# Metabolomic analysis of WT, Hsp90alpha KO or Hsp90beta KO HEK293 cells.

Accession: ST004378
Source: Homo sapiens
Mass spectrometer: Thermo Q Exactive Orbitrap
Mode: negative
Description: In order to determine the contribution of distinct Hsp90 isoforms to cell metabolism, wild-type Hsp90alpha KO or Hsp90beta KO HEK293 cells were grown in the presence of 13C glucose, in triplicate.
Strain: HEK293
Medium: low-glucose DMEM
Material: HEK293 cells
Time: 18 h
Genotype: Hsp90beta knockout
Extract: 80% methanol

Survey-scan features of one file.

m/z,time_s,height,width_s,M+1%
94.925,622,5.4e5,13,-
197.973,622,4.5e5,17,-
152.996,622,3.9e5,31,-
250.976,622,1.5e5,18,-
78.959,622,1.3e5,6,-
288.778,622,1.3e5,29,-
173.996,622,1.2e5,21,-
145.043,622,1.1e5,8,-
409.985,622,8.9e4,12,-
299.985,622,8.7e4,14,-
383.484,622,8.4e4,11,-
132.868,622,7.5e4,19,-
70.047,622,6.9e4,12,-
286.880,622,6.4e4,9,-
153.019,622,5.9e4,15,-
407.989,622,5.6e4,14,-
435.488,622,5.3e4,12,-
208.036,622,5.2e4,8,-
252.973,622,4.8e4,12,-
128.892,623,4.4e5,18,-
130.042,623,2.3e5,51,-
145.109,623,1.7e5,12,-
463.987,623,5.6e4,6,-
128.040,623,5.5e4,36,-
259.036,623,4.7e4,13,-
145.083,623,4.4e4,7,-
154.933,623,4.1e4,8,-
130.889,624,4.5e5,18,13
174.041,624,5.9e4,51,-
152.937,624,5.3e4,7,-
167.046,624,4.3e4,11,-
288.877,624,3.9e4,8,-
164.012,625,1.5e5,31,-
126.936,625,7.0e4,26,-
110.985,625,5.3e4,19,-
179.046,625,4.8e4,8,-
146.867,626,4.3e5,19,-
144.870,626,4.2e5,17,-
166.029,626,7.7e4,11,-
125.024,626,4.9e4,8,-
128.933,626,4.1e4,9,-
129.033,626,3.8e4,7,-
133.053,628,2.6e5,6,-
311.109,628,2.5e5,20,-
78.959,628,2.2e5,14,-
148.863,628,1.5e5,14,-
129.893,628,7.4e4,15,-
166.836,628,6.0e4,8,-
497.658,628,5.8e4,13,-
169.040,628,5.2e4,7,-
110.899,628,4.4e4,6,-
140.994,628,3.9e4,14,-
96.922,629,1.5e5,33,-
124.004,629,1.4e5,12,-
76.031,629,1.3e5,5,-
246.020,629,1.2e5,13,-
190.039,629,1.1e5,29,-
292.059,629,1.0e5,10,-
344.075,629,7.4e4,21,-
132.043,629,6.5e4,7,-
205.931,629,5.4e4,7,-
136.877,629,5.0e4,6,-
178.978,629,4.7e4,14,-
235.905,629,4.7e4,7,-
183.963,630,4.3e5,19,-
226.986,630,2.2e5,11,-
158.046,630,1.7e5,44,-
162.842,630,1.6e5,16,-
183.007,630,1.2e5,29,-
145.978,630,1.1e5,7,-
134.056,630,9.4e4,11,-
239.925,630,8.8e4,7,-
88.988,630,8.0e4,33,-
147.975,630,7.0e4,10,-
205.017,630,6.7e4,8,-
233.908,630,6.4e4,21,-
203.933,630,6.2e4,13,-
108.902,630,5.7e4,27,-
155.010,630,5.4e4,26,-
197.940,630,5.4e4,10,-
162.031,630,4.0e4,7,-
113.036,631,5.3e5,12,-
321.049,631,4.9e5,12,22
167.023,631,3.1e5,11,-
149.056,631,2.8e5,12,-
208.935,631,2.6e5,23,-
174.947,631,2.6e5,19,-
82.954,631,2.4e5,22,-
224.988,631,2.4e5,10,-
111.998,631,2.0e5,11,-
203.020,631,1.9e5,10,-
136.892,631,1.9e5,29,-
293.081,631,1.6e5,12,-
164.840,631,1.5e5,14,-
135.945,631,1.2e5,22,-
139.043,631,1.1e5,23,-
263.071,631,8.5e4,12,-
397.150,631,8.4e4,6,-
84.951,631,8.2e4,18,-
391.147,631,8.1e4,12,-
